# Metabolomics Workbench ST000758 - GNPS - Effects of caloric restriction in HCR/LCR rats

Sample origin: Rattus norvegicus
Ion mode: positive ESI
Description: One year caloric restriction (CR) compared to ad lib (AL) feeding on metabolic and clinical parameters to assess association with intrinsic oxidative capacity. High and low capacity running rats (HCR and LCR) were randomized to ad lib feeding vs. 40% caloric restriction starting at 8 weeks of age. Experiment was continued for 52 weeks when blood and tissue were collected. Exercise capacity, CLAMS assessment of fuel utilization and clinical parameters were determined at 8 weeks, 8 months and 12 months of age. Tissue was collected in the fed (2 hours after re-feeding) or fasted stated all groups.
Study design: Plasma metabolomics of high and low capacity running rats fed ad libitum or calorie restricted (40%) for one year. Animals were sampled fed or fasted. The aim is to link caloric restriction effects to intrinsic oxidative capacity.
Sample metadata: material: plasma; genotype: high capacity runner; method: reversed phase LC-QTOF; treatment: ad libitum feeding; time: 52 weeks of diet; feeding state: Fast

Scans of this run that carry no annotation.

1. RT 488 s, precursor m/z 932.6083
219.174 26
230.246 9
255.137 10
311.197 8
563.504 7
575.495 7
595.471 10
603.513 10
820.492 8
876.554 10
879.736 100
897.748 35
915.699 9
932.606 14

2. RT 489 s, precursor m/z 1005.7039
219.174 8
255.137 6
311.201 11
367.265 2
423.329 2
578.516 1
764.430 2
820.485 5
876.549 10
932.613 18
952.737 1
970.746 3
988.672 2
1005.706 100

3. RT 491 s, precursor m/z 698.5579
147.117 2
161.133 2
279.229 4
330.207 3
367.336 26
369.352 65
370.353 7
371.358 5
385.345 7
565.524 2
645.558 9
663.567 16
681.566 4
698.566 100

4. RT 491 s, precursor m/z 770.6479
369.353 16
370.354 7
371.360 4
411.310 14
437.325 29
577.517 100
703.558 8
710.577 4
735.613 32

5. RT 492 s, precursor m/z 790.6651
88.113 11
184.074 17
491.371 85
493.386 100
517.387 40
519.401 4
575.501 12
601.515 66
603.530 3
755.614 6
773.624 21

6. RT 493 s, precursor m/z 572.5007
135.116 4
149.132 3
161.131 4
217.192 4
243.210 6
369.351 35
383.364 100
397.373 3
555.467 4
572.509 23

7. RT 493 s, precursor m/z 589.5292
59.063 46
221.115 7
589.525 100

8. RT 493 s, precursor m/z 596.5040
211.130 4
369.351 100
561.551 3
579.472 13
579.533 3
596.499 22

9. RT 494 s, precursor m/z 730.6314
200.233 5
369.350 100
370.353 10
371.365 3
397.390 4
541.466 9
563.475 7
595.502 17
663.558 8
677.589 6
695.596 5
728.276 3
730.638 27

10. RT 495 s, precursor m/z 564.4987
123.040 5
123.046 9
165.056 84
183.065 7
221.113 18
361.192 7
435.346 100
491.404 64
547.480 30
564.497 81

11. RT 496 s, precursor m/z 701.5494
147.119 2
161.132 2
243.216 1
297.184 2
315.191 2
332.222 2
333.206 15
369.350 24
370.353 6
370.370 2
383.370 4
666.576 3
683.557 5
701.555 100

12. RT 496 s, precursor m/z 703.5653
147.117 3
161.134 3
175.154 3
287.273 2
317.211 14
335.221 30
367.335 3
369.351 81
370.353 4
685.549 10
686.564 3
703.561 100

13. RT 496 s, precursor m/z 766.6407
369.351 11
397.383 43
465.363 3
466.366 6
467.364 6
475.381 4
493.380 8
577.514 19
713.588 3
731.563 4
731.595 11
749.587 3
749.622 4
766.639 100

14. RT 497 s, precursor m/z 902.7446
184.073 4
573.488 7
587.466 4
589.481 5
611.465 5
613.490 6
629.476 2
743.578 4
767.615 3
815.697 33
849.696 5
867.705 23
885.711 9
902.738 100

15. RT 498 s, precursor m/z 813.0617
184.073 22
252.268 3
264.268 29
282.279 5
369.352 4
453.351 5
479.375 4
577.519 5
614.627 16
632.633 38
650.645 9
794.685 100
795.697 5

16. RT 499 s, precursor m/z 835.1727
392.388 1
535.402 1
561.418 1
614.621 3
615.627 2
632.636 4
633.630 2
776.605 1
794.563 1
805.134 1
805.635 6
832.500 1
835.176 100

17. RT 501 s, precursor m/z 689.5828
175.144 2
247.235 3
283.208 4
301.215 5
303.233 8
319.234 7
320.223 2
321.238 9
368.333 6
369.352 61
370.353 24
371.355 17
654.583 5
689.580 100

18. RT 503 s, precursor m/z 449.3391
59.063 100

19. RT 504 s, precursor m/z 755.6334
135.117 4
161.133 4
333.199 3
369.218 4
369.351 75
370.354 100
709.553 3
720.546 27
737.594 7
738.546 3

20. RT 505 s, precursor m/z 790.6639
88.113 9
184.074 3
253.141 1
339.293 1
369.352 1
489.353 1
491.370 10
493.387 1
517.387 21
577.515 6
603.530 3
773.623 23
790.662 100

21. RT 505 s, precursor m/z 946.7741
575.507 3
577.519 13
601.520 4
603.526 3
629.470 3
647.477 2
649.497 2
655.486 3
673.505 2
893.724 7
911.728 13
928.749 2
929.735 2
946.768 100

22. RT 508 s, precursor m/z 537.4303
135.115 4
147.118 4
161.130 3
243.210 4
369.350 100
537.436 15

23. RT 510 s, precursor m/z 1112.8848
301.215 5
319.226 12
369.351 100
537.429 6
687.567 24
722.606 75
1095.719 4
1112.875 24

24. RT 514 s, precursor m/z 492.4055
102.128 100
251.043 5
307.099 4
325.221 5
363.173 26
419.238 14
475.298 35
492.398 60

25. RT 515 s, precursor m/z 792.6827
88.113 12
369.350 1
491.373 5
493.387 22
495.406 4
519.403 7
577.517 3
603.532 10
631.574 1
775.638 3
792.677 100

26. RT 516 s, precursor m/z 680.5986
243.213 3
259.244 3
277.218 4
295.226 11
369.350 61
409.339 3
439.202 2
495.265 12
551.323 15
575.513 3
607.385 19
663.448 57
663.567 24
680.597 100

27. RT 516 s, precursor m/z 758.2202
147.066 1
184.073 1
207.031 1
221.084 3
281.051 13
299.063 3
326.966 1
341.018 7
355.070 6
359.027 1
415.036 5
429.088 9
503.105 13
758.219 100

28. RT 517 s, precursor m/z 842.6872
184.073 7
369.353 3
370.357 1
543.402 12
545.416 4
549.501 1
569.419 5
577.515 2
603.528 13
782.539 3
782.563 1
807.691 2
825.657 33
842.691 100

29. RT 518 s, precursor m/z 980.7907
601.515 24
602.529 9
603.529 74
613.479 7
615.488 8
626.518 7
663.493 34
665.510 15
795.654 7
927.741 67
945.747 100
962.773 16
963.703 15
963.755 27

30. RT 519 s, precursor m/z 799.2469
59.063 9
149.023 8
150.029 1
167.034 4
184.072 3
279.159 3
369.349 4
370.348 1
391.283 31
392.287 22
702.551 1
717.593 1
781.554 2
799.248 100

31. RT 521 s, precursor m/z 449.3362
59.063 50
449.337 100

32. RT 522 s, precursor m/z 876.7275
293.211 8
369.356 2
523.465 1
549.486 21
551.501 1
577.447 7
577.515 1
603.457 34
605.477 23
631.496 16
789.602 2
841.690 4
859.711 13
876.721 100

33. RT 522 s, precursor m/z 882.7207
277.219 20
552.497 15
553.514 21
571.472 34
585.448 15
587.465 18
589.481 25
590.491 40
591.487 63
605.545 19
722.605 24
723.603 29
847.716 100
865.694 100

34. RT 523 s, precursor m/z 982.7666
369.349 1
577.515 2
602.505 2
603.536 5
617.521 2
665.510 4
799.637 1
922.714 3
929.755 12
947.693 1
947.766 13
964.772 1
965.713 2
982.777 100

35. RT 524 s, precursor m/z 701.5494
161.131 1
277.215 1
278.218 1
295.227 1
333.204 9
369.350 9
370.353 17
371.359 11
372.360 5
383.364 1
386.346 1
648.568 2
666.581 5
701.544 100

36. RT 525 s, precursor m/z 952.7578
293.212 4
575.502 21
599.497 3
601.517 6
605.475 5
625.520 4
631.491 8
637.478 3
653.474 5
655.488 4
679.489 7
917.720 14
935.727 10
952.754 100

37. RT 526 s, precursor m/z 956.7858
575.504 5
577.514 4
601.515 6
603.527 4
627.530 3
639.496 5
641.505 3
665.509 5
797.628 4
903.740 11
921.746 27
939.705 2
939.743 4
956.780 100

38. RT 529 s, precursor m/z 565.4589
179.107 7
197.119 8
282.277 7
301.281 14
369.352 100
397.375 11
397.389 16
547.575 19
565.454 63

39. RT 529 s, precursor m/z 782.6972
88.114 2
102.129 25
103.133 1
184.073 7
369.346 4
383.371 1
397.383 3
509.414 1
747.596 1
780.177 1
782.697 100

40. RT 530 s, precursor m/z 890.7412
275.199 1
293.211 10
369.350 3
563.501 25
574.498 1
577.514 3
591.459 31
605.475 8
617.474 10
631.488 37
855.694 4
855.716 3
873.713 15
890.736 100

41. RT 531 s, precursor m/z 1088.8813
293.211 5
295.226 3
311.223 6
312.226 4
369.351 100
370.355 24
371.357 8
645.558 4
663.565 8
680.566 7
681.567 8
697.594 11
698.604 72
1088.873 43

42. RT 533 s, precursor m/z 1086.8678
293.210 15
311.221 21
369.351 100
391.282 4
679.562 30
696.589 68
1086.860 53

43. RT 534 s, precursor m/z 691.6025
243.209 4
257.224 3
295.227 10
369.346 9
370.346 9
397.381 64
397.406 3
547.421 8
656.566 3
673.584 10
674.558 5
674.648 8
689.324 15
691.605 100

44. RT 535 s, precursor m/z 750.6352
301.218 5
319.225 8
369.350 12
370.354 3
397.383 100
633.638 3
697.589 3
715.599 11
750.635 83

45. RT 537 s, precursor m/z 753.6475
59.063 4
102.128 4
369.350 8
370.355 14
397.377 1
398.389 2
399.371 2
632.626 2
686.553 6
704.568 8
712.381 2
712.564 5
718.594 2
753.645 100

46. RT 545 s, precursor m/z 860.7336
277.215 10
549.484 29
561.450 13
563.464 4
587.465 29
589.479 20
615.494 17
825.695 5
843.703 100
860.725 60

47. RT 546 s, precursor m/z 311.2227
59.059 6
95.087 14
99.049 11
175.106 5
221.117 22
276.201 12
277.191 18
293.193 25
293.213 100
293.232 19
294.187 57

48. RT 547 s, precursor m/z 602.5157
71.085 1
88.111 15
195.120 4
602.517 100

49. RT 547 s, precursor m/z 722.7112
59.063 10
147.116 5
319.226 7
335.221 4
336.225 6
337.232 7
369.352 100
370.355 38
371.358 20
395.369 8
449.365 4
687.570 12
705.572 20
722.710 31

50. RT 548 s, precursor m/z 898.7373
277.216 3
537.490 3
561.481 3
563.498 3
587.496 7
599.463 4
601.480 9
613.479 12
615.496 3
625.475 3
863.712 12
881.718 70
893.733 3
898.733 100

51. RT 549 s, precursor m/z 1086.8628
293.212 4
311.219 7
369.352 67
679.568 5
696.591 100
1086.854 41

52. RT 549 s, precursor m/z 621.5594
147.122 6
230.246 16
231.253 5
301.289 5
319.250 14
333.291 17
345.279 8
369.350 82
509.184 11
547.579 5
580.328 5
604.427 10
619.586 5
621.554 100

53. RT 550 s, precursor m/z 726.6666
88.113 4
135.115 3
161.132 3
293.213 4
295.223 3
369.350 56
370.347 4
397.381 100
398.387 13
399.390 10
591.514 4
691.601 8
709.607 8

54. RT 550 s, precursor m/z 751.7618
88.113 41
161.132 5
365.152 24
369.352 28
370.351 24
397.382 53
398.386 87
646.639 12
646.663 6
664.655 8
691.563 6
733.493 13
749.202 6
751.762 100

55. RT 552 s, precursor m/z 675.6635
360.352 33
640.627 100
675.663 12

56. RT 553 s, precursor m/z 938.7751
575.502 14
576.508 4
577.515 9
601.518 32
603.532 9
621.485 6
623.500 9
647.500 11
903.741 100
921.742 16
938.773 85

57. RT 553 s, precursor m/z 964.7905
601.521 17
602.518 5
603.529 5
627.533 3
647.499 11
649.517 10
929.752 93
947.748 4
964.784 100

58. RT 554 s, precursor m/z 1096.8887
303.232 7
367.336 7
369.351 100
391.285 9
671.575 46
688.600 3
706.610 38
1096.883 23

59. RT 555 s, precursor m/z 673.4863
147.117 4
161.132 5
303.231 6
304.234 7
305.239 4
368.339 6
369.350 49
370.354 100
371.358 65
638.614 5

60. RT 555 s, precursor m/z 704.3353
301.216 4
303.231 3
319.224 25
360.348 7
361.353 11
365.324 14
369.351 100
370.351 11
383.331 29
641.627 33
669.562 7
687.567 48
